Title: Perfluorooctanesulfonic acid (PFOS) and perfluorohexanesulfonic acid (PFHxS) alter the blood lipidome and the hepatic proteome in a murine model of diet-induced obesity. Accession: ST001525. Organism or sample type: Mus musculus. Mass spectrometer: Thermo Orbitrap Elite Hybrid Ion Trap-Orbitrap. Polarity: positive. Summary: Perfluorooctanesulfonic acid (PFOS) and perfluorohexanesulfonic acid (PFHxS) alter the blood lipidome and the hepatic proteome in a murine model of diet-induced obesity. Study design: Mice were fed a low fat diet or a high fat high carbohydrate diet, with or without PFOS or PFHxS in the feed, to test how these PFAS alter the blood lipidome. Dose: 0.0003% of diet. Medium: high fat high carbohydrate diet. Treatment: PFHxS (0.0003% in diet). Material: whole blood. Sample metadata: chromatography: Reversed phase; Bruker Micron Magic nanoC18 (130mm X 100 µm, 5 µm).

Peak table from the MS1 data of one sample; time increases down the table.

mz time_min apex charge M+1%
503.306 23.22 2.6e3 - -
476.238 23.22 2.5e3 2 48
362.191 23.22 1.2e3 - -
759.398 23.22 1.2e3 - -
566.427 23.34 5.7e3 1 36
431.092 23.34 2.0e3 - -
588.409 23.34 1.4e3 - -
536.282 23.40 2.2e3 2 56
404.202 23.46 1.5e4 2 34
631.353 23.46 1.4e4 1 26
785.414 23.46 1.3e4 1 34
653.335 23.46 1.0e4 1 32
430.888 23.46 9.0e3 - -
401.193 23.46 6.9e3 2 36
399.246 23.46 6.4e3 2 36
737.417 23.46 1.6e3 1 52
455.171 23.46 1.5e3 - -
552.229 23.46 1.4e3 2 46
974.573 23.46 1.3e3 - -
382.220 23.53 3.6e4 2 30
390.733 23.53 3.1e4 2 37
487.791 23.53 2.8e4 2 43
393.211 23.53 1.9e4 2 31
763.432 23.53 1.9e4 1 37
490.268 23.53 1.6e4 2 38
587.327 23.53 1.5e4 - -
401.724 23.53 1.0e4 2 33
501.260 23.53 1.0e4 2 47
498.782 23.53 7.8e3 2 48
496.304 23.53 6.3e3 2 47
498.251 23.53 4.7e3 2 54
538.760 23.53 2.0e3 2 57
527.769 23.53 1.8e3 2 67
519.256 23.53 1.6e3 2 57
740.463 23.61 1.4e4 1 35
723.437 23.61 6.9e3 - -
362.222 23.61 5.2e3 - -
370.736 23.61 3.8e3 - -
745.419 23.61 3.5e3 - -
591.358 23.61 2.9e3 - -
613.341 23.61 2.5e3 - -
384.204 23.61 1.7e3 - -
633.142 23.69 4.8e3 - -
428.891 23.73 3.9e3 - -
549.782 23.73 3.6e3 - -
464.894 23.73 1.1e3 - -
560.773 23.80 3.1e3 2 63
472.114 23.80 1.4e3 - -
872.818 23.80 1.1e3 - -
512.282 23.84 2.6e4 2 45
520.264 23.84 8.4e3 2 48
781.443 23.84 3.0e3 1 36
552.259 23.84 1.6e3 - -
803.424 23.84 1.5e3 - -
528.250 23.84 1.4e3 - -
571.233 23.84 1.3e3 - -
571.764 23.84 1.3e3 - -
426.215 23.92 2.6e4 2 33
523.273 23.92 2.5e4 2 47
415.224 23.92 2.3e4 2 38
824.485 23.92 2.0e4 1 41
520.795 23.92 1.7e4 2 53
423.737 23.92 1.6e4 2 40
518.317 23.92 1.3e4 2 47
421.260 23.92 1.0e4 2 45
675.379 23.92 9.9e3 1 35
697.361 23.92 7.9e3 - -
423.207 23.92 7.4e3 - -
807.458 23.92 7.1e3 1 50
829.440 23.92 5.6e3 - -
825.469 23.92 3.8e3 - -
632.357 23.92 3.7e3 - -
558.296 23.92 3.5e3 2 57
541.269 23.92 3.2e3 2 56
550.284 23.92 2.5e3 - -
574.242 23.92 2.2e3 - -
847.450 23.92 2.0e3 - -
1018.600 23.92 1.4e3 - -
447.123 23.99 4.5e3 - -
477.184 23.99 1.4e3 - -
569.286 23.99 1.2e3 - -
784.490 24.05 6.1e3 - -
384.235 24.05 4.8e3 - -
392.749 24.05 4.2e3 - -
608.385 24.05 1.8e3 - -
406.218 24.05 1.8e3 - -
580.309 24.13 5.2e3 2 46
591.299 24.13 2.7e3 2 52
842.495 24.13 1.1e3 - -
545.286 24.17 3.1e4 2 55
542.808 24.17 3.1e4 2 47
540.330 24.17 2.3e4 2 47
542.277 24.17 1.2e4 2 50
571.795 24.17 5.5e3 2 60
582.786 24.17 4.9e3 2 69
869.495 24.17 4.9e3 1 41
891.476 24.17 2.2e3 1 47
593.777 24.17 2.1e3 2 38
826.472 24.17 1.5e3 - -
550.263 24.17 1.5e3 - -
